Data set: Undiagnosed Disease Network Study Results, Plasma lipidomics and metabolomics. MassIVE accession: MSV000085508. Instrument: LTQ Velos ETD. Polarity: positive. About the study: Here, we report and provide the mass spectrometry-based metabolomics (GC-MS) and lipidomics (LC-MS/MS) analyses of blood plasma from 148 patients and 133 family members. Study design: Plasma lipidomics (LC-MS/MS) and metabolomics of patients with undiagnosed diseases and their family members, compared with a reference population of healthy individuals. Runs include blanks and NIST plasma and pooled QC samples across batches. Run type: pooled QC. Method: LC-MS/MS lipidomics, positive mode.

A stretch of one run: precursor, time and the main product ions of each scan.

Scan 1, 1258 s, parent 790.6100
184.043 : 100 / 185.065 : 46 / 186.028 : 39 / 187.041 : 7 / 790.604 : 4

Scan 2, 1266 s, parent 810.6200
184.073 : 47 / 626.628 : 12 / 627.622 : 4 / 749.786 : 12 / 750.639 : 100 / 751.600 : 35 / 791.786 : 4

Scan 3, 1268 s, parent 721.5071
111.030 : 5 / 118.145 : 5 / 138.163 : 5 / 139.073 : 5 / 153.857 : 5 / 184.074 : 100 / 185.078 : 18 / 186.077 : 7 / 274.145 : 6 / 280.301 : 13 / 281.301 : 8 / 354.909 : 5 / 389.321 : 5 / 427.082 : 5 / 438.020 : 6 / 570.096 : 5 / 582.080 : 5 / 623.716 : 5

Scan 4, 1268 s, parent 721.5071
175.107 : 4 / 181.127 : 4 / 183.990 : 100 / 185.015 : 12 / 186.107 : 9 / 385.315 : 5 / 441.500 : 5 / 493.463 : 5 / 521.332 : 4 / 539.383 : 7 / 567.448 : 7 / 574.646 : 7 / 575.699 : 9 / 591.493 : 5 / 596.894 : 8 / 597.702 : 22 / 660.629 : 5 / 661.462 : 7 / 663.538 : 16 / 694.915 : 9 / 703.380 : 12 / 712.647 : 7

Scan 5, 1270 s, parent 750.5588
146.982 : 13 / 184.074 : 100 / 185.077 : 20 / 186.078 : 6 / 604.538 : 4 / 626.520 : 7

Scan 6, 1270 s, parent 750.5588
184.058 : 89 / 185.054 : 21 / 364.292 : 19 / 387.420 : 6 / 390.325 : 18 / 392.344 : 15 / 609.698 : 5 / 625.600 : 100 / 626.577 : 90 / 663.482 : 19 / 706.617 : 8 / 707.657 : 10 / 732.609 : 11

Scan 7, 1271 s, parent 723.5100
184.152 : 11 / 185.020 : 5 / 186.145 : 8 / 479.290 : 4 / 593.229 : 7 / 598.628 : 18 / 599.546 : 40 / 607.310 : 5 / 608.452 : 8 / 625.539 : 24 / 663.380 : 32 / 664.537 : 100 / 705.451 : 28 / 706.509 : 24 / 714.575 : 5

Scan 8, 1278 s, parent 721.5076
184.034 : 100 / 184.988 : 22 / 186.078 : 9 / 703.552 : 4

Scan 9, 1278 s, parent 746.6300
184.059 : 100 / 185.062 : 18 / 603.629 : 8 / 604.598 : 12 / 605.615 : 87 / 728.786 : 10

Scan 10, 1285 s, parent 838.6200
184.056 : 100 / 185.048 : 14 / 186.033 : 5 / 778.603 : 20 / 779.617 : 14

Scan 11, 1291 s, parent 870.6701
141.065 : 5 / 146.982 : 7 / 149.964 : 4 / 184.074 : 100 / 195.979 : 4 / 201.066 : 5 / 308.004 : 23 / 417.161 : 5 / 490.363 : 13 / 514.295 : 7 / 515.299 : 11 / 528.341 : 8 / 679.325 : 4 / 841.294 : 4

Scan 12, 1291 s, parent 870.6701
184.053 : 5 / 464.433 : 5 / 490.442 : 14 / 528.542 : 6 / 687.614 : 5 / 810.775 : 7 / 811.682 : 49 / 812.756 : 100 / 852.793 : 10 / 853.798 : 5

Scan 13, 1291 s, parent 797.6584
184.072 : 100 / 185.024 : 6 / 737.649 : 6 / 738.563 : 5 / 779.700 : 14 / 797.648 : 5

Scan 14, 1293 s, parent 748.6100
184.043 : 100 / 185.062 : 21 / 186.060 : 6

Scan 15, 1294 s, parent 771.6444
184.066 : 100 / 711.651 : 16 / 712.655 : 5 / 753.694 : 12

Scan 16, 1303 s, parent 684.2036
147.066 : 7 / 149.045 : 33 / 167.056 : 4 / 207.033 : 8 / 221.085 : 47 / 223.064 : 7 / 225.044 : 32 / 239.096 : 15 / 267.000 : 9 / 281.052 : 19 / 285.010 : 23 / 299.063 : 15 / 341.019 : 100 / 355.071 : 64 / 359.029 : 86 / 400.986 : 17 / 418.997 : 6 / 429.090 : 30 / 475.004 : 7

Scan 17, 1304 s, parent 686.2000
149.045 : 58 / 221.085 : 73 / 222.086 : 18 / 223.079 : 22 / 225.044 : 50 / 239.096 : 28 / 281.052 : 20 / 285.010 : 28 / 299.063 : 21 / 341.019 : 100 / 342.019 : 57 / 343.016 : 98 / 355.071 : 58 / 356.071 : 47 / 357.068 : 73 / 359.029 : 89 / 360.030 : 54 / 361.027 : 88 / 402.984 : 27 / 429.089 : 29 / 430.091 : 25 / 431.088 : 62

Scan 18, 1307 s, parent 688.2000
149.045 : 49 / 221.085 : 36 / 223.081 : 31 / 225.044 : 27 / 227.040 : 22 / 283.049 : 21 / 287.007 : 25 / 341.018 : 35 / 342.019 : 36 / 343.016 : 100 / 344.017 : 34 / 345.015 : 39 / 356.073 : 22 / 357.069 : 62 / 358.070 : 29 / 359.059 : 29 / 360.030 : 35 / 361.027 : 97 / 362.027 : 42 / 363.025 : 35 / 431.088 : 36 / 433.086 : 23

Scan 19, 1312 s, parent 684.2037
147.066 : 7 / 149.045 : 33 / 167.056 : 5 / 207.033 : 8 / 221.085 : 48 / 223.064 : 8 / 225.044 : 29 / 239.095 : 18 / 267.000 : 8 / 281.052 : 19 / 285.010 : 22 / 299.063 : 13 / 341.019 : 100 / 355.071 : 77 / 359.029 : 91 / 400.986 : 16 / 418.996 : 6 / 429.090 : 42 / 475.004 : 8

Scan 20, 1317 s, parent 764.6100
184.059 : 100 / 185.061 : 21 / 186.066 : 5 / 764.611 : 7

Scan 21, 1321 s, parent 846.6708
184.024 : 11 / 786.795 : 7 / 787.694 : 20 / 788.757 : 100

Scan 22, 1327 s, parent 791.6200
184.074 : 100 / 185.077 : 29 / 186.078 : 18

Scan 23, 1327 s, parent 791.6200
184.056 : 100 / 185.051 : 29 / 186.075 : 13

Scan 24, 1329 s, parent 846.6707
96.102 : 4 / 123.027 : 5 / 139.021 : 5 / 144.901 : 5 / 146.982 : 13 / 184.074 : 100 / 186.193 : 4 / 186.205 : 4 / 205.177 : 4 / 211.913 : 5 / 266.245 : 5 / 442.730 : 5 / 522.017 : 5 / 641.560 : 6 / 663.576 : 10 / 787.555 : 7

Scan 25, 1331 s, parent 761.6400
125.000 : 4 / 184.074 : 100 / 185.077 : 22 / 186.078 : 7

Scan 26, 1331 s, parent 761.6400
184.056 : 100 / 185.041 : 27 / 186.059 : 10 / 743.041 : 5 / 743.721 : 14

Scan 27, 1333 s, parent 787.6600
184.049 : 100 / 185.071 : 26 / 186.050 : 9 / 769.840 : 18

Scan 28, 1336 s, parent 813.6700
184.085 : 100 / 185.062 : 24 / 186.063 : 6 / 794.727 : 13 / 795.802 : 15

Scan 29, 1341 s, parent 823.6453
184.066 : 69 / 641.650 : 6 / 764.673 : 42 / 765.629 : 100 / 794.480 : 5 / 795.403 : 7

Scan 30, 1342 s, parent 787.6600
184.067 : 100 / 185.045 : 24 / 186.086 : 6 / 768.621 : 7 / 769.699 : 21

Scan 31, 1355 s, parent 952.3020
237.086 : 13 / 681.237 : 5 / 902.394 : 13 / 903.340 : 100

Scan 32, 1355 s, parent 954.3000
223.064 : 5 / 237.080 : 100 / 238.081 : 24 / 239.077 : 20 / 311.099 : 6

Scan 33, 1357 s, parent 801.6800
184.086 : 100 / 185.059 : 17 / 186.078 : 4 / 782.807 : 18 / 783.853 : 9

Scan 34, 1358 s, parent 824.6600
184.034 : 100 / 641.556 : 5 / 763.622 : 7 / 764.663 : 48 / 765.600 : 47 / 795.363 : 4 / 824.659 : 12

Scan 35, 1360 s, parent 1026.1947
147.066 : 15 / 149.046 : 71 / 167.056 : 11 / 184.069 : 10 / 221.085 : 47 / 225.044 : 16 / 239.095 : 16 / 281.050 : 16 / 299.061 : 13 / 344.978 : 8 / 400.984 : 24 / 415.037 : 9 / 460.953 : 36 / 534.972 : 39 / 594.938 : 44 / 608.991 : 15 / 654.906 : 24 / 668.958 : 13 / 728.925 : 100 / 742.982 : 21 / 816.990 : 9 / 835.035 : 7

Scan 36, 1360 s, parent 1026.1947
905.141 : 19 / 993.181 : 100 / 1009.216 : 29

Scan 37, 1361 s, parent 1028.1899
907.191 : 15 / 995.152 : 100 / 1011.161 : 30

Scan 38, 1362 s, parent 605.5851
299.296 : 61 / 346.390 : 50 / 569.801 : 4 / 570.656 : 61 / 587.981 : 14 / 588.663 : 100

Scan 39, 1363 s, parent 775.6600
184.037 : 100 / 185.035 : 19 / 756.702 : 14 / 757.746 : 10

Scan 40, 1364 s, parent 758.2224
147.066 : 16 / 149.045 : 68 / 167.056 : 10 / 184.074 : 19 / 207.033 : 8 / 221.085 : 52 / 225.044 : 32 / 239.096 : 17 / 267.000 : 6 / 281.052 : 100 / 285.011 : 16 / 299.063 : 84 / 326.967 : 12 / 341.019 : 74 / 344.978 : 22 / 355.071 : 45 / 359.030 : 64 / 400.987 : 6 / 415.038 : 57 / 429.090 : 14 / 475.005 : 7

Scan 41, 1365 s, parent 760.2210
149.045 : 96 / 184.074 : 67 / 221.085 : 63 / 225.044 : 40 / 239.096 : 20 / 281.052 : 100 / 282.052 : 39 / 283.049 : 48 / 299.062 : 83 / 300.063 : 32 / 301.060 : 40 / 341.019 : 58 / 342.019 : 31 / 343.017 : 41 / 355.071 : 37 / 357.069 : 33 / 359.029 : 49 / 360.030 : 26 / 361.027 : 41 / 415.038 : 40 / 416.038 : 27 / 417.036 : 53

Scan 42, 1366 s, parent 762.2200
149.045 : 86 / 151.042 : 34 / 184.074 : 100 / 221.085 : 42 / 223.082 : 34 / 225.044 : 30 / 281.052 : 64 / 282.052 : 39 / 283.049 : 77 / 299.063 : 47 / 300.063 : 31 / 301.060 : 60 / 341.018 : 25 / 342.019 : 25 / 343.017 : 61 / 357.069 : 38 / 359.031 : 24 / 360.030 : 28 / 361.027 : 49 / 417.036 : 47 / 418.036 : 24 / 638.586 : 83

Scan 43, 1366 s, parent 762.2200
184.053 : 14 / 281.058 : 56 / 282.045 : 38 / 283.044 : 74 / 284.040 : 25 / 285.060 : 16 / 299.064 : 11 / 301.035 : 18 / 343.122 : 13 / 357.161 : 19 / 429.053 : 10 / 430.094 : 14 / 431.105 : 51 / 432.146 : 34 / 433.096 : 34 / 503.099 : 14 / 504.200 : 27 / 505.116 : 92 / 506.105 : 70 / 507.090 : 100 / 638.637 : 100 / 744.993 : 21

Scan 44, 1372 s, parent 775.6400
184.021 : 100 / 185.040 : 11

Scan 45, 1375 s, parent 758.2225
147.066 : 13 / 149.045 : 64 / 167.056 : 9 / 184.074 : 99 / 207.033 : 10 / 221.085 : 46 / 225.043 : 31 / 239.095 : 18 / 266.999 : 6 / 281.051 : 100 / 285.010 : 17 / 299.062 : 75 / 326.966 : 11 / 341.019 : 64 / 344.978 : 19 / 355.071 : 44 / 359.029 : 58 / 400.986 : 6 / 415.037 : 53 / 429.090 : 12 / 475.003 : 6

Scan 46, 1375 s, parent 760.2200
149.045 : 14 / 184.074 : 100 / 185.077 : 5 / 221.085 : 9 / 225.044 : 5 / 281.051 : 14 / 282.053 : 4 / 283.049 : 6 / 299.062 : 12 / 301.059 : 6 / 341.018 : 8 / 343.017 : 6 / 355.071 : 5 / 357.069 : 4 / 359.029 : 7 / 361.028 : 6 / 415.036 : 5 / 417.036 : 8

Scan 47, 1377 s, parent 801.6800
184.037 : 100 / 185.047 : 17 / 782.711 : 13 / 783.689 : 9

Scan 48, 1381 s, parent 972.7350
546.482 : 10 / 630.655 : 47 / 648.616 : 14 / 912.720 : 6 / 954.793 : 100

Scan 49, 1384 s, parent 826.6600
184.060 : 100 / 185.024 : 6 / 766.683 : 6 / 767.666 : 11

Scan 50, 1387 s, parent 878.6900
184.061 : 100 / 185.038 : 20 / 186.104 : 5 / 694.706 : 5 / 695.652 : 7 / 818.732 : 6 / 819.660 : 14 / 869.095 : 4

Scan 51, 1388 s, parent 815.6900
184.050 : 100 / 185.087 : 28 / 186.083 : 9 / 797.828 : 29

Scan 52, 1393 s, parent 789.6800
184.116 : 100 / 185.027 : 17 / 770.795 : 15 / 771.768 : 8

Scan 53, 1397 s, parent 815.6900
184.098 : 100 / 185.072 : 27 / 186.066 : 9 / 797.758 : 26

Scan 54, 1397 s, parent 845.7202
104.107 : 11 / 184.074 : 100 / 185.077 : 6 / 264.268 : 7 / 491.798 : 5 / 492.292 : 7 / 520.833 : 6 / 521.331 : 10 / 521.830 : 11 / 522.332 : 6 / 612.610 : 14 / 613.611 : 8

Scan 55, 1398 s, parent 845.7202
184.170 : 7 / 521.915 : 4 / 530.175 : 19 / 530.891 : 14 / 607.437 : 5 / 630.678 : 25 / 631.715 : 12 / 754.863 : 5 / 786.562 : 7 / 806.995 : 7 / 809.871 : 7 / 815.971 : 47 / 816.777 : 29 / 827.026 : 7 / 827.846 : 19 / 836.463 : 100 / 837.202 : 53

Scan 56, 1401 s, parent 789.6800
184.033 : 100 / 185.066 : 20 / 186.082 : 5 / 770.650 : 9 / 771.732 : 12

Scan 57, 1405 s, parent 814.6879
184.054 : 100 / 185.076 : 28 / 186.079 : 9 / 797.821 : 28

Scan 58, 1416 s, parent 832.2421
147.066 : 7 / 149.045 : 31 / 184.074 : 4 / 221.085 : 44 / 225.043 : 19 / 239.096 : 15 / 267.000 : 9 / 281.052 : 43 / 285.010 : 20 / 299.062 : 33 / 326.967 : 5 / 341.019 : 23 / 344.977 : 8 / 355.071 : 100 / 359.029 : 19 / 400.986 : 12 / 415.038 : 24 / 429.089 : 5

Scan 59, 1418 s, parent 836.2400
146.982 : 11 / 149.045 : 4 / 184.074 : 8 / 221.085 : 5 / 355.071 : 6 / 356.071 : 4 / 357.069 : 9 / 652.602 : 100 / 653.607 : 18 / 776.596 : 34 / 777.601 : 6

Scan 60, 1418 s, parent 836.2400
355.103 : 7 / 356.094 : 6 / 357.083 : 15 / 358.051 : 6 / 776.677 : 100 / 777.662 : 52
